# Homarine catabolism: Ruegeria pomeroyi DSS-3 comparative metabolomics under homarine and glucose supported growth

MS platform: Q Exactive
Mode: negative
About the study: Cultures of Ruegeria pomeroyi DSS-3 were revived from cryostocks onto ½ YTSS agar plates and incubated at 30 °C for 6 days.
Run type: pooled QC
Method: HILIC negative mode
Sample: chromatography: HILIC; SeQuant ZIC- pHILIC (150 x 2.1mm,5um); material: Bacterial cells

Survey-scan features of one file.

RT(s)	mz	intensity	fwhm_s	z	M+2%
511	173.9567	2.3e5	14	-	-
511	310.9022	1.5e5	14	-	-
511	174.9540	1.4e5	13	-	-
512	292.8915	1.1e5	10	-	-
512	259.7314	4.8e4	6	-	-
512	257.7335	4.2e4	6	-	-
513	116.9274	1.6e5	40	-	-
513	61.0167	1.5e5	10	-	-
514	128.0091	1.0e5	16	-	-
514	123.9009	6.7e4	22	-	-
514	242.0782	5.8e4	9	-	-
514	138.8744	4.1e4	9	-	-
515	235.9533	9.1e4	20	-	-
515	155.9460	8.9e4	13	-	-
515	233.9240	6.4e4	14	-	-
515	82.0479	5.8e4	14	-	-
515	136.8765	4.6e4	9	-	-
515	234.9213	4.6e4	11	-	-
515	165.0772	3.8e4	10	-	-
516	194.9053	1.4e5	32	-	-
516	213.7834	8.5e4	7	-	-
516	268.9015	5.7e4	16	-	-
517	364.8891	1.5e5	11	1	34
517	230.9163	5.4e4	8	-	-
517	100.0028	4.0e4	6	-	-
517	211.7859	3.7e4	9	-	-
518	171.1382	4.5e4	37	-	-
518	61.0095	4.2e4	10	-	-
518	123.9563	4.0e4	25	-	-
519	287.9115	1.2e5	14	-	-
519	116.0705	6.2e4	16	-	-
520	170.8324	9.4e4	27	-	-
520	61.0269	4.1e4	22	-	-
520	76.9868	4.0e4	10	-	-
520	311.1689	3.7e4	4	-	-
520	185.0822	3.6e4	9	-	-
520	135.0554	3.5e4	9	-	-
521	92.9268	2.7e5	6	-	-
521	74.9606	6.2e4	46	-	-
522	151.0252	8.4e4	28	-	-
522	168.8354	6.4e4	17	-	-
522	334.1258	3.5e4	9	-	-
523	95.9749	6.7e4	63	-	-
523	172.8296	6.0e4	24	-	-
523	61.0368	3.7e4	6	-	-
524	121.0508	3.4e5	4	-	-
524	122.0348	1.6e5	6	-	-
524	90.9701	1.3e5	4	-	-
524	149.0458	7.7e4	22	-	-
524	172.0620	6.5e4	24	-	-
524	113.0345	6.1e4	30	-	-
524	152.0455	6.0e4	22	-	-
524	156.9956	5.5e4	75	-	-
524	88.9868	4.7e4	32	-	-
524	138.0298	4.5e4	21	-	-
524	108.0385	3.6e4	29	-	-
525	134.8638	1.4e5	14	-	-
525	150.0412	3.8e4	8	-	-
525	129.0546	3.7e4	30	-	-
526	214.0806	9.1e4	23	-	-
527	136.0119	8.8e4	14	-	-
527	304.9336	5.8e4	16	-	-
527	61.0040	3.6e4	7	-	-
528	136.0505	1.9e5	8	-	-
528	184.0618	5.5e4	9	-	-
528	190.0727	4.2e4	9	-	-
528	145.0510	2.8e5	15	-	-
528	120.0556	2.1e5	14	-	-
528	148.0506	2.0e5	7	-	-
528	131.0353	2.0e5	7	-	-
528	171.0667	1.9e5	8	-	-
528	134.0349	1.8e5	8	-	-
528	159.0667	1.7e5	7	-	-
528	130.0400	1.7e5	9	-	-
528	118.0399	1.5e5	8	-	-
528	157.0510	1.4e5	9	-	-
528	124.0505	1.3e5	7	-	-
528	186.0778	1.2e5	11	-	-
528	147.0666	1.1e5	13	-	-
528	175.0617	9.3e4	7	-	-
528	93.0082	9.2e4	7	-	-
528	144.0557	6.9e4	14	-	-
528	137.0346	6.7e4	9	-	-
528	161.0453	5.9e4	24	-	-
528	119.0239	5.7e4	13	-	-
528	134.0713	5.7e4	27	-	-
528	140.0455	5.6e4	11	-	-
528	61.0162	5.2e4	17	-	-
528	200.0936	4.5e4	30	-	-
528	158.0463	4.4e4	5	-	-
528	123.0188	4.0e4	15	-	-
528	89.0132	3.9e4	5	-	-
528	103.0388	3.8e4	40	-	-
529	124.1208	1.2e5	24	-	-
529	162.0664	7.4e4	8	-	-
529	170.9960	4.9e4	40	-	-
530	132.9533	1.7e5	45	-	-
530	293.1144	1.1e5	19	-	-
530	189.0155	7.3e4	14	-	-
530	306.9305	5.2e4	15	-	-
